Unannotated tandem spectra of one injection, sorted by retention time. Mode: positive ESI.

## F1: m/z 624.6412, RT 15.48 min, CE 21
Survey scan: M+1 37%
624.6364 76
565.5660 25
537.5323 14
513.2584 11
498.2292 9
477.3336 8
435.9448 7
429.0134 7
281.2961 9
229.0384 7
88.1121 100
68.8813 7
68.0808 7

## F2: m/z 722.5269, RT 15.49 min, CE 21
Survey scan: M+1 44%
722.5262 100
663.4536 40
607.3902 35
566.8110 2
551.3292 22
495.2648 11
233.8640 2
211.8890 2
120.0350 3
95.1172 2

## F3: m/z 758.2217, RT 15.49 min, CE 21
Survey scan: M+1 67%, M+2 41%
758.2216 100
503.1068 10
463.0650 3
445.6736 3
429.0884 11
415.0356 13
402.1987 3
359.0279 16
355.0698 17
341.0172 8
306.9819 3
299.0614 31
286.0186 3
281.0512 18
262.7398 3
253.2301 4
249.0662 3
239.0950 6
238.8956 3
221.0843 10
218.7459 3
184.0730 3
171.0411 3
167.0546 4
165.1744 3
149.0448 10

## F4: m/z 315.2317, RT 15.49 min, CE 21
252.0246 97
232.9602 89
222.9707 91
138.0945 96
120.0701 100
55.9365 88

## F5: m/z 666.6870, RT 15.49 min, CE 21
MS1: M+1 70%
666.6882 21
565.5687 10
554.3384 9
329.8523 6
327.3388 6
321.8193 6
293.3405 5
102.1277 100
90.9850 6

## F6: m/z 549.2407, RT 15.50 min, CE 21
413.2639 100
293.1658 60
232.9731 61
181.8847 59
120.9106 57
84.0450 60

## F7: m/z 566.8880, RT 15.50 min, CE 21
430.9127 82
361.3286 36
328.3399 66
327.3362 59
311.3134 83
310.3104 100
309.3263 40
300.3095 56
299.3061 51
283.2824 40
282.2977 39
282.2791 84
192.9155 39
158.9640 85
146.0970 35
121.9920 30
60.0355 34

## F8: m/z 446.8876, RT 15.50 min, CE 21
446.8876 43
364.8545 32
264.6298 36
174.9380 100
143.4995 37
125.3092 37
124.4846 36
110.6072 36
89.8123 33
72.4706 32
67.1867 30
57.3152 32

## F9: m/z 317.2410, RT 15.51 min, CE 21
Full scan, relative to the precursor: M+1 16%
299.1622 11
166.9576 11
156.8931 9
102.1277 100
83.0382 11

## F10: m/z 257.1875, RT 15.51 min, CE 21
257.1875 100
195.0126 3
80.0394 1

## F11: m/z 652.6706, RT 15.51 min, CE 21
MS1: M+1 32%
652.6699 19
568.0645 7
565.5665 14
529.7339 6
158.9637 6
130.8745 5
121.8306 5
88.1120 100
73.9337 7

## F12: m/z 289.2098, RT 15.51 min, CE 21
238.5780 12
202.0888 26
151.4097 12
150.6625 12
133.3316 14
99.5733 14
94.8141 16
88.1120 100
87.8814 13

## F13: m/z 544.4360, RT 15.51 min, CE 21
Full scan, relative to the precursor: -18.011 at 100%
227.0831 100
214.8057 52
197.0063 47
179.9550 40
143.1106 52
137.0111 47
131.0742 41
114.0532 44

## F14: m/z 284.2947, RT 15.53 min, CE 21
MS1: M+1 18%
284.2946 100
284.0555 1

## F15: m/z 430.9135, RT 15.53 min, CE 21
430.9139 20
399.1189 4
158.9640 100
98.9843 4
86.9948 3
78.9947 4
64.9775 12
60.0808 10

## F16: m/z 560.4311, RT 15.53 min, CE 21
518.4470 52
436.7782 62
356.0225 48
205.0485 49
170.1543 100
158.9644 76
126.9095 41
95.8846 54
68.8805 48
64.9774 65

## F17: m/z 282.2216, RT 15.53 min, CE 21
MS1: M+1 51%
282.2217 100
272.2513 4
202.0883 4
194.0404 5
101.9030 4

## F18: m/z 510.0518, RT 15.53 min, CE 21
352.0789 85
311.0419 84
203.0703 85
190.9790 90
164.2011 77
99.9271 100
60.9512 83

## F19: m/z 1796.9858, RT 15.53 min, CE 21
1796.9908 100
548.0519 35
353.5781 31
291.9079 28
281.0518 31

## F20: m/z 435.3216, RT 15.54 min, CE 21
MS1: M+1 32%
435.3257 100
369.8210 29
258.9409 30
249.0215 30
147.8644 31
116.9369 34
72.9041 28

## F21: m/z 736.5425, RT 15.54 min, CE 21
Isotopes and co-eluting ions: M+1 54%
736.5422 100
663.4536 16
607.3892 14
560.0761 3
551.3267 8
495.2655 4
490.0958 3
227.9858 3
165.0206 3

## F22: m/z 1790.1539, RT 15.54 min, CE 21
436.3219 93
381.1268 99
361.1027 100
189.1182 94

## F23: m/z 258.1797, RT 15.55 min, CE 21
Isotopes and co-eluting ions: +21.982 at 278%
258.1790 100
241.1278 3
196.0046 9
110.9144 3
97.9205 3

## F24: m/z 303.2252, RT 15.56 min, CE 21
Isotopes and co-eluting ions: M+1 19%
102.1277 100
86.9057 8
57.8997 8

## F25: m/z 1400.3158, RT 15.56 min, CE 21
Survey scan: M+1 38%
1400.3188 100
684.1479 8
380.8029 8
242.9767 7

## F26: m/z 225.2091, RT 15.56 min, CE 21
102.1277 100
100.1121 86
88.1122 15
86.9725 8

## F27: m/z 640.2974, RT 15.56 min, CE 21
575.3489 13
538.5377 18
296.2953 14
267.0105 11
103.8999 12
103.1312 17
102.1276 100

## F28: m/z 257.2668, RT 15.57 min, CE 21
257.2669 100
196.0045 1
195.0125 3
94.0334 1
61.0358 1

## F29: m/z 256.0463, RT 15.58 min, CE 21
256.0462 100
207.1849 7
194.0092 61
174.1062 7
125.1070 8

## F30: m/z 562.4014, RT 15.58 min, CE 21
562.3979 91
247.8396 29
214.7596 30
196.1608 28
120.0079 26
90.0963 28
88.1122 100

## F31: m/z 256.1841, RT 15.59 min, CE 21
256.1840 100
194.0093 4
125.1073 1

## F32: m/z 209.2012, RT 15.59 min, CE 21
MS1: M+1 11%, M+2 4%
209.2010 100
167.0336 1
149.0232 4

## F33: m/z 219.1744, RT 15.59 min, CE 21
219.1744 100
186.2349 2
119.9244 2
71.0986 2
60.8990 2

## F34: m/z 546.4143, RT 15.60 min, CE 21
521.2380 31
513.9955 38
246.7329 31
226.8174 29
195.2431 30
158.8620 33
156.1384 100
64.9774 37

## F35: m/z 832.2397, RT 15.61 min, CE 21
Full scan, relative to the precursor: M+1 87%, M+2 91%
832.2371 100
429.0883 8
355.0699 52
341.0191 6
299.0623 17
281.0511 11
234.8446 7
221.0846 15
157.1981 6
149.0450 7

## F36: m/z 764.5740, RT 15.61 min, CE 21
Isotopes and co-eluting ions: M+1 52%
685.2839 15
638.8748 15
628.4142 15
539.6573 15
455.9371 17
403.1188 15
210.1106 13
157.0727 12
103.1312 34
102.1276 100

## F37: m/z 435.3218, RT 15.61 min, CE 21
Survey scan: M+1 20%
349.1228 100
309.1087 91
307.1601 85
187.1288 100
106.8683 84
83.0741 95
63.0235 84

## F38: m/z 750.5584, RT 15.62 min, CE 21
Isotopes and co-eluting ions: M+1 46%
750.5587 60
88.1121 100

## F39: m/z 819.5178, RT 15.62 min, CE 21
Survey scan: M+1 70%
687.0035 43
578.8143 46
352.2156 45
312.9478 41
297.7653 46
226.7810 44
203.1225 36
198.9277 47
156.1749 100
137.1075 40
108.1344 40
103.9601 45

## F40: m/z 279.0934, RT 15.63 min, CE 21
279.0931 12
167.0339 34
149.0233 100
71.0855 9
57.0699 6

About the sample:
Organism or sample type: Homo sapiens; human cytomegalovirus
MS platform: Thermo Orbitrap Exploris 240
Treatment: HCMV infection with vehicle (water)
Strain: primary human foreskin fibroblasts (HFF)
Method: positive mode, reversed phase C18
Time: 72 hours post infection
Material: cultured primary fibroblast cells
This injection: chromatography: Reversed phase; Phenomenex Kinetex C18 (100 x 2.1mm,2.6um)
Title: Measuring PC lipids in HCMV infected fibroblasts treated with phosphonoacetic acid (PAA).
Accession: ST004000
